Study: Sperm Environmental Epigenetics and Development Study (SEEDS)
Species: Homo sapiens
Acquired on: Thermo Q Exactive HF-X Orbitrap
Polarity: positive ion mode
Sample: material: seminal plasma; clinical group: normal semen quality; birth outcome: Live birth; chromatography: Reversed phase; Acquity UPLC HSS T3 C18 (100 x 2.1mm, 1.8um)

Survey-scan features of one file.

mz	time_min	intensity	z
187.112	13.14	2.3e6	-
105.070	13.14	2.0e6	-
181.050	13.14	2.0e6	-
421.189	13.14	1.9e6	-
163.039	13.14	1.7e6	-
343.245	13.14	1.6e6	-
391.233	13.14	1.6e6	-
413.228	13.14	1.5e6	-
90.055	13.14	1.4e6	-
119.086	13.14	1.1e6	-
345.242	13.17	4.6e6	1
363.253	13.17	2.9e6	1
219.174	13.17	1.9e6	-
391.245	13.19	5.4e6	-
357.203	13.21	2.3e7	-
83.060	13.24	7.4e6	-
355.188	13.24	3.5e6	-
315.195	13.24	1.4e6	-
296.219	13.27	3.5e6	-
228.196	13.27	2.7e6	-
221.152	13.27	1.1e6	-
353.230	13.29	1.8e7	1
118.979	13.29	1.8e7	-
129.030	13.29	7.5e6	-
295.227	13.29	3.9e6	-
405.261	13.29	3.7e6	-
310.235	13.29	2.5e6	-
120.979	13.32	2.4e7	-
151.005	13.32	2.1e7	-
168.980	13.32	1.9e7	-
163.988	13.32	1.4e7	-
73.065	13.32	7.5e6	-
134.997	13.32	6.2e6	-
256.227	13.32	3.2e6	-
209.154	13.32	2.2e6	-
311.219	13.35	6.4e6	-
249.182	13.40	2.2e7	-
191.180	13.40	6.8e6	-
209.190	13.40	4.8e6	-
153.127	13.40	3.8e6	-
135.117	13.40	3.5e6	-
251.198	13.40	1.2e6	-
359.219	13.42	6.7e6	-
301.216	13.42	3.9e6	-
357.203	13.42	3.2e6	-
151.005	13.45	2.3e7	1
196.003	13.45	1.7e7	-
163.977	13.45	1.7e7	-
181.038	13.45	1.1e7	-
201.043	13.45	4.6e6	-
103.007	13.45	4.1e6	-
136.004	13.45	3.1e6	-
269.172	13.45	3.0e6	-
233.070	13.45	1.4e6	-
120.979	13.48	2.6e7	-
134.118	13.48	2.1e7	-
168.980	13.48	2.0e7	-
118.979	13.48	1.9e7	1
163.988	13.48	1.4e7	1
182.024	13.48	1.4e7	-
132.958	13.48	1.1e7	-
129.030	13.48	8.5e6	-
84.960	13.48	7.4e6	-
177.007	13.48	6.1e6	-
144.981	13.48	2.4e6	-
185.974	13.48	1.1e6	-
99.080	13.50	1.6e7	-
249.182	13.56	1.8e7	-
299.162	13.56	9.3e6	-
221.117	13.56	3.7e6	-
135.117	13.56	3.0e6	-
161.096	13.56	1.6e6	-
383.219	13.58	1.4e7	1
241.177	13.58	6.0e6	-
343.227	13.58	4.1e6	-
272.295	13.58	3.1e6	-
389.232	13.61	1.2e6	-
83.022	13.61	1.0e6	-
118.979	13.66	1.8e7	-
172.979	13.66	2.0e6	-
272.295	13.74	3.0e6	-
277.180	13.79	1.8e7	1
385.235	13.79	1.3e7	1
299.162	13.79	9.6e6	-
129.030	13.79	8.5e6	-
331.188	13.79	4.9e6	-
345.242	13.79	4.8e6	-
363.253	13.79	4.5e6	-
316.285	13.79	3.3e6	-
161.096	13.79	2.3e6	-
337.075	13.79	2.0e6	-
168.980	13.82	2.1e7	-
134.118	13.82	2.1e7	-
311.162	13.82	2.0e6	-
249.185	13.82	1.9e6	-
235.169	13.87	2.2e7	-
132.958	13.87	1.0e7	-
253.214	13.87	3.2e6	-
221.151	13.89	1.5e6	-
219.138	13.89	1.3e6	-
